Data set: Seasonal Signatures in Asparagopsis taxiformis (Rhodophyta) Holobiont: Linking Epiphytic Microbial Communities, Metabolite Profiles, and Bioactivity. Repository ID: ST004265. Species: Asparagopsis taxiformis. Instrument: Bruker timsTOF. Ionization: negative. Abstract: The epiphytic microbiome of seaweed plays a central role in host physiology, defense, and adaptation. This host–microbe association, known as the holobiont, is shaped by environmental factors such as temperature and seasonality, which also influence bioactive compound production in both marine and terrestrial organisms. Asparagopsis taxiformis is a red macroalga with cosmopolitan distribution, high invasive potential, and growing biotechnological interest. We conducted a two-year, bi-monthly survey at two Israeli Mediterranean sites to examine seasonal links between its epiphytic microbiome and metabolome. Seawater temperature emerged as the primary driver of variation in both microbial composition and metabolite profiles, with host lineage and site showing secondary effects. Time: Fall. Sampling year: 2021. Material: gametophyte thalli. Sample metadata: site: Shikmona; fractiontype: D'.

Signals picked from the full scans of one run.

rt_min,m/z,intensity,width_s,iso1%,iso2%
8.93,256.5018,7.6e3,7,-,-
8.93,256.4217,7.3e3,7,-,-
8.96,255.2331,1.9e7,9,23,2
8.96,585.5281,1.7e5,9,42,11
8.96,255.7121,1.3e5,7,-,-
8.96,255.4697,7.6e4,7,-,-
8.96,255.6885,7.3e4,7,-,-
8.96,511.4728,7.1e4,7,36,-
8.96,255.7019,6.9e4,7,10,-
8.96,255.4586,6.8e4,7,28,-
8.96,533.4550,4.3e4,7,38,-
8.96,236.9162,3.3e4,9,-,-
8.96,255.6033,3.0e4,7,20,-
8.96,255.5509,3.0e4,7,-,-
8.96,561.4378,2.8e4,7,45,16
8.96,255.6215,2.6e4,7,62,-
8.96,255.5304,2.5e4,7,-,-
8.96,255.6390,2.5e4,7,53,-
8.96,255.6583,2.4e4,7,56,-
8.96,663.5052,2.4e4,9,49,16
8.96,729.6251,2.1e4,9,62,24
8.96,255.7331,1.7e4,7,-,-
8.96,337.2361,1.6e4,10,18,-
8.96,255.8616,1.6e4,7,-,-
8.96,255.8231,1.6e4,11,-,-
8.96,475.1484,1.5e4,9,-,-
8.96,323.2206,1.4e4,12,20,-
8.96,256.1584,1.3e4,9,-,-
8.96,256.0169,1.3e4,9,-,-
8.96,256.0766,1.3e4,7,-,-
8.96,255.9838,1.3e4,11,-,-
8.96,256.3809,1.2e4,7,-,-
8.96,256.4628,1.0e4,11,-,-
8.96,256.4425,9.8e3,7,-,-
8.96,896.5423,9.4e3,7,-,-
8.96,238.9123,9.3e3,37,-,-
8.96,621.4042,9.1e3,9,48,-
8.96,295.2258,9.0e3,11,20,-
8.96,273.2438,7.6e3,7,-,-
8.96,256.5841,7.2e3,7,-,-
8.96,256.8460,7.2e3,9,-,-
8.99,313.1917,1.1e4,11,17,35
8.99,255.8544,9.9e3,11,-,-
8.99,255.7644,9.7e3,11,-,-
8.99,256.1454,8.7e3,17,-,-
9.05,283.0704,1.3e4,7,-,-
9.11,303.2330,8.1e4,9,23,-
9.11,138.9401,9.1e3,17,-,-
9.11,457.3315,7.2e3,8,-,-
9.14,281.2486,5.0e5,13,21,3
9.14,373.2779,2.1e4,9,24,-
9.14,401.3088,1.6e4,9,30,-
9.14,140.9380,7.7e3,17,-,-
9.14,611.5433,7.6e3,11,35,-
9.17,655.4209,6.5e4,8,42,-
9.17,691.3975,2.2e4,8,38,-
9.17,331.0565,1.7e4,8,-,-
9.17,295.2645,9.3e3,15,23,-
9.21,470.2225,8.1e3,8,43,-
9.24,441.0832,8.9e4,9,18,52
9.24,439.0852,4.5e4,9,20,-
9.24,477.0597,3.5e4,9,17,70
9.24,475.0620,1.5e4,9,19,-
9.24,446.2413,8.2e3,52,-,-
9.27,695.3117,6.2e5,8,39,9
9.27,681.2963,2.0e5,8,36,8
9.27,460.3465,2.8e4,8,30,-
9.27,671.2671,1.7e4,8,35,43
9.27,446.3307,9.5e3,9,-,-
9.27,400.3253,7.4e3,9,-,-
9.30,455.2781,9.7e3,8,-,-
9.39,445.2392,3.1e4,49,-,-
9.42,269.2487,5.3e5,17,20,2
9.42,551.0965,1.7e4,8,23,75
9.42,575.1415,1.5e4,8,24,49
9.42,792.8245,1.2e4,8,-,-
9.42,599.5442,1.1e4,9,49,-
9.42,561.1253,1.1e4,8,-,-
9.42,828.8019,9.0e3,8,-,-
9.42,573.1439,8.3e3,8,-,-
9.42,549.0988,8.3e3,8,-,-
9.42,515.1199,8.2e3,8,-,-
9.42,790.8273,8.0e3,8,-,-
9.46,467.2864,3.8e4,62,35,12
9.49,407.2653,1.2e5,68,30,11
9.49,443.2418,6.1e4,49,31,-
9.49,453.2708,2.8e4,40,31,-
9.49,658.2770,1.4e4,13,-,-
9.49,672.2921,9.6e3,13,-,-
9.49,491.3740,9.4e3,6,-,-
9.52,479.3738,1.8e5,8,32,6
9.52,465.3584,3.4e4,8,30,-
9.52,172.9104,1.9e4,30,-,-
9.52,305.2487,7.3e3,9,-,-
9.55,242.1763,2.2e4,11,12,-
9.55,157.1233,1.1e4,11,-,-
9.65,395.3162,8.5e3,9,-,-
9.68,295.2643,1.4e5,13,21,-
9.68,567.3901,9.0e3,11,36,-
9.71,339.3267,8.4e3,15,25,-
9.74,686.3078,1.6e5,17,30,6
9.74,700.3234,9.8e4,17,32,6
9.74,516.2875,1.5e4,17,29,-
9.74,640.3024,1.3e4,15,29,-
9.74,676.2781,9.7e3,17,-,-
9.77,415.3214,8.7e3,9,-,-
9.77,369.3008,7.9e3,11,-,-
9.77,476.2752,7.4e3,17,28,-
9.80,672.2923,1.8e4,13,31,-
9.80,527.3949,9.2e3,8,-,-
9.83,658.2764,2.9e4,11,31,-
9.83,383.3525,1.3e4,9,-,-
9.83,667.4202,7.9e3,6,-,-
9.87,473.2819,6.3e4,7,32,-
9.90,283.2642,5.7e6,9,19,2
9.90,613.5591,1.2e5,9,43,13
9.90,757.6550,2.1e4,7,56,24
9.90,925.8423,9.2e3,7,58,-
9.90,589.4681,7.5e3,7,48,-
9.96,429.3405,2.8e4,9,28,-
9.96,735.3650,7.3e3,6,-,-
9.99,477.3581,1.4e4,9,30,-
9.99,441.2625,8.9e3,57,-,-
10.05,445.3682,5.4e4,11,31,5
10.05,397.3317,7.4e3,13,35,-
10.12,367.3577,1.5e4,19,29,-
10.18,405.2858,1.2e4,70,-,-
10.24,124.9243,3.3e4,9,-,-
10.24,126.9221,3.0e4,9,-,-
10.24,429.1962,8.2e3,6,-,-
10.27,311.2955,9.2e4,9,-,-
10.27,309.2800,2.8e4,9,26,-
10.27,451.2929,1.5e4,111,29,-
10.30,389.3090,2.6e5,79,28,-
10.34,375.2934,1.1e5,77,26,-
10.34,700.3236,4.8e4,17,-,-
10.37,112.9856,2.3e4,105,-,-
10.37,365.2650,7.5e3,57,30,-
10.43,297.2802,7.0e4,9,23,-
10.43,323.2959,1.2e4,15,-,-
10.49,519.3904,3.6e5,111,38,13
10.52,837.5729,1.2e4,17,49,15
10.52,668.3174,1.0e4,11,36,-
10.52,813.5278,8.9e3,13,46,41
10.52,823.5571,7.6e3,15,54,16
10.56,329.2882,1.2e5,43,26,-
10.56,479.3741,2.2e4,9,35,-
10.56,465.3588,9.9e3,8,30,-
10.71,409.3113,3.1e4,8,31,-
10.71,532.1386,1.4e4,8,-,-
10.71,534.1364,1.1e4,8,-,-
10.71,417.3403,9.8e3,79,-,-
10.71,729.4332,7.5e3,9,-,-
10.74,701.5938,6.5e5,44,52,20
10.74,509.3616,2.2e5,74,38,43
10.74,617.4820,8.4e4,90,53,21
10.74,533.3520,6.7e4,57,43,-
10.74,587.3393,3.7e4,68,42,49
10.74,785.6693,3.0e4,64,61,29
10.74,653.4587,1.9e4,62,52,53
10.74,715.6089,1.2e4,73,72,42
10.74,162.9827,1.1e4,8,-,-
10.74,611.3294,9.0e3,58,60,30
10.74,729.6249,8.4e3,49,57,25
10.78,718.3146,1.4e6,17,30,5
10.78,704.2989,6.2e5,17,31,5
10.78,473.3850,3.9e5,64,36,11
10.78,312.2910,3.0e5,17,21,3
10.78,533.4062,2.9e5,55,41,14
10.78,641.5728,1.3e5,51,53,19
10.78,423.0274,6.0e4,17,13,-
10.78,1175.7758,4.1e4,15,71,35
10.78,593.3736,3.5e4,57,47,-
10.78,551.3625,2.4e4,55,45,25
10.78,409.0117,1.4e4,17,-,-
10.78,705.5885,1.0e4,50,39,28
10.78,677.4488,9.2e3,51,67,-
10.78,721.4986,9.0e3,45,48,104
10.78,821.6457,7.4e3,55,65,-
10.78,569.3288,7.3e3,63,41,47
10.81,677.5494,3.7e5,54,50,48
10.81,694.2702,2.1e5,15,28,35
10.81,336.3274,6.0e4,6,22,-
10.81,396.3483,1.6e4,8,32,-
10.81,598.2749,1.5e4,17,37,-
10.81,172.9580,8.5e3,17,-,-
10.84,305.1976,7.4e4,85,23,9
10.84,239.0778,4.7e4,89,17,17
10.84,623.4530,7.5e3,15,-,-
10.87,787.5567,3.5e4,15,47,14
10.87,773.5411,2.5e4,15,43,16
10.87,763.5130,1.8e4,15,45,41
10.87,365.1641,1.8e4,79,29,-
10.87,535.3518,1.2e4,62,-,-
10.90,462.3585,9.2e4,9,29,-
10.90,654.3021,3.3e4,17,29,5
10.90,484.3051,2.1e4,7,27,-
10.90,513.3600,1.0e4,69,24,-
10.90,595.3757,7.7e3,57,31,-
10.93,461.3624,1.0e4,7,-,-
